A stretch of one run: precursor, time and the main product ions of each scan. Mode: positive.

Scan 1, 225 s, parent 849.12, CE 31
m/z  Abund
534.17  14
544.08  19
551.21  15
561.33  19
562.18  28
579.16  52
633.22  72
641.92  47
642.69  41
672.29  16
689.37  39
690.28  56
698.54  87
699.20  67
707.21  100
708.21  31
747.99  20
761.47  17
767.34  55
768.04  24
783.59  20
837.26  55

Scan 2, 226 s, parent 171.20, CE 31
m/z  Abund
72.08  10
89.07  100

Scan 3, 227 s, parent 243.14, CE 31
m/z  Abund
172.07  100
173.11  12
198.10  72
199.33  14
200.06  72
201.16  9
216.05  12
225.34  4
226.02  27
227.13  4
243.05  15

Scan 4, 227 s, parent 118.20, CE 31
m/z  Abund
72.13  100

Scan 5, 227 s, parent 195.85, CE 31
m/z  Abund
151.06  4
163.90  100
167.12  2
177.09  6
178.08  6
179.03  2

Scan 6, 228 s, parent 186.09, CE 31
m/z  Abund
83.15  6
110.04  72
111.13  9
123.20  12
125.13  5
126.14  9
129.14  6
138.01  6
139.10  18
140.12  14
141.08  7
143.06  8
149.09  10
151.00  6
153.04  11
154.05  7
157.10  22
158.11  6
167.07  100
168.24  48
169.05  58
170.10  13

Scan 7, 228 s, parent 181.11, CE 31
m/z  Abund
132.30  4
133.18  58
134.15  100
135.11  23
149.02  28
160.99  2
162.06  5
163.12  8

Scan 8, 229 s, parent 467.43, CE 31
m/z  Abund
221.02  3
229.68  8
251.67  8
265.12  2
273.71  10
295.52  7
317.45  5
339.64  3
405.66  2
406.44  2
414.83  7
436.78  4
450.27  100
458.64  39
459.29  3

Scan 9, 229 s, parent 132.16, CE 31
m/z  Abund
86.12  100

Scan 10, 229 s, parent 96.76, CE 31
m/z  Abund
55.13  37
67.17  6
68.20  9
69.13  75
79.15  100
97.14  2

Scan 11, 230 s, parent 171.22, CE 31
m/z  Abund
72.05  11
89.09  100
125.15  5
135.18  3
139.10  2
152.09  11
153.04  12

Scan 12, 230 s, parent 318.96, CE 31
m/z  Abund
149.27  3
167.18  14
168.18  6
188.04  3
244.05  2
245.28  2
252.43  2
253.28  2
260.14  2
271.56  5
272.26  45
273.29  19
274.13  3
277.14  5
286.06  6
287.11  5
288.18  4
289.59  4
290.39  4
299.08  3
300.23  100
301.15  41

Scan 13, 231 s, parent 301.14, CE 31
m/z  Abund
133.15  53
134.12  100
271.17  10

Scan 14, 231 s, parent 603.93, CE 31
m/z  Abund
272.43  3
300.04  4
301.23  45
302.15  100
303.17  48
304.14  14
331.50  3
452.96  3
454.47  4
455.22  5
456.28  3
469.16  3
489.43  4
542.87  3
572.34  3
573.18  3
574.23  3
584.31  2
585.24  4
586.28  6
587.44  4
593.97  3

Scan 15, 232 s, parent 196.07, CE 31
m/z  Abund
149.09  3
150.11  100
163.22  3
164.07  12

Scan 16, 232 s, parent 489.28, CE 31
m/z  Abund
177.08  4
207.62  3
221.11  7
229.55  11
243.09  3
251.67  14
265.04  3
273.50  14
294.93  2
295.71  11
309.00  3
317.47  5
339.64  4
427.56  2
436.89  9
459.00  7
471.73  10
472.34  100
480.68  9

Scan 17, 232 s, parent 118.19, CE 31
m/z  Abund
72.10  100

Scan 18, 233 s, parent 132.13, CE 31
m/z  Abund
86.11  100

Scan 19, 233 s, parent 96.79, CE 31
m/z  Abund
55.18  28
67.04  12
69.10  91
79.11  100

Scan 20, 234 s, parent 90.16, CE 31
m/z  Abund
57.09  4
58.24  3
60.98  5
61.91  58
72.05  100
73.17  12

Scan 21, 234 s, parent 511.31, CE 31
m/z  Abund
177.12  5
199.09  2
207.50  4
221.05  7
229.56  12
243.04  5
251.64  16
264.98  4
273.51  16
295.13  3
295.77  8
309.06  2
317.58  6
339.39  4
361.45  3
449.61  2
450.23  3
458.69  11
472.05  3
480.77  11
494.23  100
502.66  5

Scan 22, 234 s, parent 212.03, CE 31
m/z  Abund
123.13  9
135.07  8
149.15  53
150.17  13
151.17  8
152.31  8
165.17  16
166.10  25
167.15  17
168.13  8
169.17  19
175.20  11
176.05  9
177.12  23
179.13  22
180.12  15
182.59  12
183.22  43
184.18  11
193.12  100
194.02  96
195.10  47

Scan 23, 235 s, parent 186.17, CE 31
m/z  Abund
74.10  5
83.12  9
110.06  88
111.08  11
123.16  20
125.24  8
126.15  10
139.13  18
140.13  20
141.11  10
143.14  10
149.08  11
151.10  13
153.11  14
154.04  11
155.06  8
157.17  25
158.10  9
167.08  100
168.27  61
169.06  98
170.09  12

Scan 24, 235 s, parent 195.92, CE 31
m/z  Abund
135.18  2
149.12  2
150.12  14
151.16  2
163.24  21
164.00  100
177.07  7
178.06  5
179.03  2

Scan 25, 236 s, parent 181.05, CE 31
m/z  Abund
132.22  4
133.16  64
134.14  100
135.09  21
148.96  35
161.00  2
162.00  5
163.07  12

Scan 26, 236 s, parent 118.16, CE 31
m/z  Abund
72.11  100

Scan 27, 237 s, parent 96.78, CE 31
m/z  Abund
55.14  29
68.22  10
69.08  54
79.13  100

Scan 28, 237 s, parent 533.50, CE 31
m/z  Abund
177.22  5
199.20  4
207.51  3
221.08  8
229.58  15
243.07  4
251.47  18
265.03  7
273.65  19
295.46  14
309.01  3
317.57  8
339.57  5
353.09  3
427.22  3
471.61  3
472.39  4
480.85  13
502.85  16
515.60  7
516.32  100
524.68  8

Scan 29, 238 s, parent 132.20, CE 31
m/z  Abund
86.11  100

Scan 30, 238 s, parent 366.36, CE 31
m/z  Abund
229.28  2
264.24  9
292.26  4
293.32  7
305.27  5
320.33  100
321.25  22
322.30  8

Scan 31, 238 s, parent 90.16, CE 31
m/z  Abund
58.18  8
59.39  2
61.40  13
62.05  52
72.15  100
73.20  6

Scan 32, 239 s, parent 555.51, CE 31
m/z  Abund
177.07  5
199.20  4
207.63  5
221.08  12
229.53  15
243.10  6
251.62  21
265.08  7
273.44  21
295.32  12
309.11  5
317.61  8
339.46  4
353.04  4
449.43  5
471.75  3
493.45  4
494.16  3
502.81  19
516.14  3
524.82  14
538.23  100

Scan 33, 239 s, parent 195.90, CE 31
m/z  Abund
133.13  2
134.20  2
135.19  3
150.10  5
151.03  4
154.09  2
163.31  20
163.99  100
167.18  2
177.05  7
178.11  6

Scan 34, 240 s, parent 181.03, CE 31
m/z  Abund
132.20  3
133.17  63
134.12  100
135.10  21
148.96  40
152.07  2
161.00  3
162.04  5
163.09  12

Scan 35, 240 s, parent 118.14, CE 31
m/z  Abund
72.11  100

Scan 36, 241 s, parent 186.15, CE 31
m/z  Abund
83.10  5
88.13  30
110.04  67
111.07  10
123.14  21
126.10  9
129.13  5
139.05  14
140.16  11
141.11  6
143.04  8
149.07  8
150.54  7
151.16  11
153.12  13
154.05  13
156.99  22
158.12  9
167.06  100
168.19  43
169.04  97
170.02  13

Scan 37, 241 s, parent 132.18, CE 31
m/z  Abund
86.20  100

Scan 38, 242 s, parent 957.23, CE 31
m/z  Abund
794.90  46
822.23  54
854.41  28
863.32  29
874.82  54
887.80  60
888.88  100
889.81  59
894.03  28
898.46  46
901.69  31
906.25  28
907.48  41
920.86  47
922.10  35
925.14  49
932.82  25
937.71  38
938.99  36
940.88  28
941.78  45
944.56  40

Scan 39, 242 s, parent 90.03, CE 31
m/z  Abund
57.06  9
58.09  4
60.44  4
61.18  18
62.05  39
72.11  100
72.93  3

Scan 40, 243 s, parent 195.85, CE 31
m/z  Abund
133.11  2
134.18  15
135.12  12
136.17  3
137.08  3
139.19  2
149.19  3
150.21  5
151.12  18
152.14  4
153.15  3
154.19  3
163.27  26
163.97  100
167.09  5
168.15  4
177.09  10
178.08  10
179.14  3

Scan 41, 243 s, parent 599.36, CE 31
m/z  Abund
177.10  8
199.16  7
207.52  7
221.16  17
229.58  17
243.05  8
251.71  22
264.99  10
273.63  22
295.57  15
317.48  8
339.52  7
353.10  7
396.97  5
427.58  5
449.76  6
493.62  5
537.53  6
538.29  6
546.88  21
568.82  22
582.31  100

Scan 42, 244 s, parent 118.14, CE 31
m/z  Abund
72.09  100

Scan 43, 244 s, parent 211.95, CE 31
m/z  Abund
119.16  7
147.20  3
149.09  10
151.17  7
152.15  2
160.08  6
165.10  5
166.02  4
167.17  3
169.11  3
175.20  4
179.06  9
180.08  3
183.14  6
184.12  3
193.06  29
194.27  21
195.09  100

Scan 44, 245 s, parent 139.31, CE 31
m/z  Abund
69.06  100
70.13  4
81.15  3
83.13  11
93.15  3
95.07  7
97.16  5
107.01  5
111.13  2
121.10  40
122.20  2
139.11  5

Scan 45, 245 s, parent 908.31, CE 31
m/z  Abund
523.33  4
537.89  25
538.63  4
541.31  12
542.25  4
579.16  5
624.28  4
636.81  14
637.44  10
670.46  4
693.58  9
707.23  21
708.17  4
738.59  34
795.06  27
828.96  3
834.66  66
840.50  100
841.38  6
842.15  4
888.22  3
889.05  4

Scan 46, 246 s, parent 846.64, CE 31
m/z  Abund
537.99  75
637.07  62
690.69  18
716.46  18
734.09  17
743.86  22
788.75  16
794.51  100
795.65  24
800.95  29
803.34  18
815.62  16
818.56  19
824.57  31
826.10  52
828.59  39
829.68  43
830.46  23
831.37  24
832.87  63
833.80  100
835.75  51

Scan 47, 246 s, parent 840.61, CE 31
m/z  Abund
538.03  100
541.37  4
579.09  18
615.05  3
624.42  9
628.07  29
637.01  98
670.55  4
689.30  3
690.27  10
693.59  28
707.19  47
708.29  6
714.67  5
723.51  11
739.41  5
753.27  7
777.46  3
823.24  4
825.71  3
828.17  6
828.85  24

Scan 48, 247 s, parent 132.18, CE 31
m/z  Abund
86.11  100

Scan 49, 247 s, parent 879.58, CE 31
m/z  Abund
524.39  24
542.39  16
593.27  16
621.20  31
670.39  38
734.18  36
736.22  17
782.48  22
807.89  16
834.49  16
849.72  36
853.65  18
856.37  100
857.54  30
860.39  30
861.46  33
862.37  18
863.31  66
864.14  28
864.91  45
865.83  26
869.12  22

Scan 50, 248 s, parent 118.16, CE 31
m/z  Abund
72.20  100

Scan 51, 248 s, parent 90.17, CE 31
m/z  Abund
57.15  3
58.14  4
60.31  4
61.20  18
62.07  59
72.04  100
73.12  7
90.07  5

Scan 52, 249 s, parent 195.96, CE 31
m/z  Abund
134.12  13
135.18  7
151.04  4
154.19  2
163.89  100
167.05  3
177.06  6
178.04  6
179.01  2

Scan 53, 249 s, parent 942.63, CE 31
m/z  Abund
745.52  21
796.37  66
806.16  52
814.48  25
852.09  36
856.33  24
873.42  55
874.40  25
876.64  100
881.13  53
893.89  33
897.71  27
898.68  40
909.48  41
910.45  20
914.15  66
916.77  34
919.23  20
925.70  40
926.42  40
930.03  21
930.73  42

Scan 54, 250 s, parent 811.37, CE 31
m/z  Abund
362.18  3
461.31  3
494.96  16
594.34  9
643.63  9
657.37  3
672.00  3
675.30  3
681.09  8
684.45  3
730.52  6
739.18  5
740.20  3
744.88  4
745.66  100
779.01  6
795.17  12
796.02  3
797.33  6
799.66  3
800.49  3
801.61  7

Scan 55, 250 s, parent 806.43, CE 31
m/z  Abund
512.28  4
574.89  4
577.86  12
578.83  6
631.44  16
634.36  5
635.14  4
683.22  2
684.00  3
707.19  6
718.68  2
721.65  2
723.96  3
724.59  14
744.64  6
745.68  5
752.81  3
756.35  7
761.75  9
762.36  100
764.12  3
794.46  3

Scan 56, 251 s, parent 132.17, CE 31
m/z  Abund
86.10  100

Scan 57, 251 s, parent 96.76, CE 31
m/z  Abund
55.25  47
56.02  3
67.16  11
68.20  5
69.17  75
78.18  4
79.13  100

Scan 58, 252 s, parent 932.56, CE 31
m/z  Abund
538.03  32
579.11  4
637.05  51
638.17  2
660.27  4
689.29  2
690.14  3
693.79  6
707.25  16
708.33  5
738.56  57
739.61  3
759.53  6
795.09  27
851.33  5
858.66  49
859.76  4
860.84  4
864.11  5
864.74  100
866.68  3
908.68  2

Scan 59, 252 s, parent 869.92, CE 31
m/z  Abund
537.90  41
740.30  44
750.56  44
766.89  69
791.60  39
813.82  42
816.83  56
817.98  82
826.78  62
838.73  47
840.52  88
842.27  93
843.01  41
850.57  100
851.62  92
852.42  50
853.50  97
854.93  52
856.50  76
857.41  85
858.86  39
860.01  63

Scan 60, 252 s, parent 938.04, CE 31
m/z  Abund
412.14  28
620.40  26
622.49  55
692.39  30
742.54  27
804.36  49
805.38  45
839.05  54
839.83  100
840.63  69
892.40  55
893.37  43
894.98  29
897.79  43
900.87  33
908.87  41
909.55  42
918.22  35
919.49  30
920.54  39
923.37  37
924.26  47

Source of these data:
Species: Rattus norvegicus
MS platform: Thermo Q Exactive Orbitrap
Study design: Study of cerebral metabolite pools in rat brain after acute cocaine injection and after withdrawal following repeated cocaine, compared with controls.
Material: brain tissue
Method: positive mode, reversed phase C18-PFP
Sample: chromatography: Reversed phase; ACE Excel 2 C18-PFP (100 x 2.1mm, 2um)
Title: Cocaine administration and withdrawal
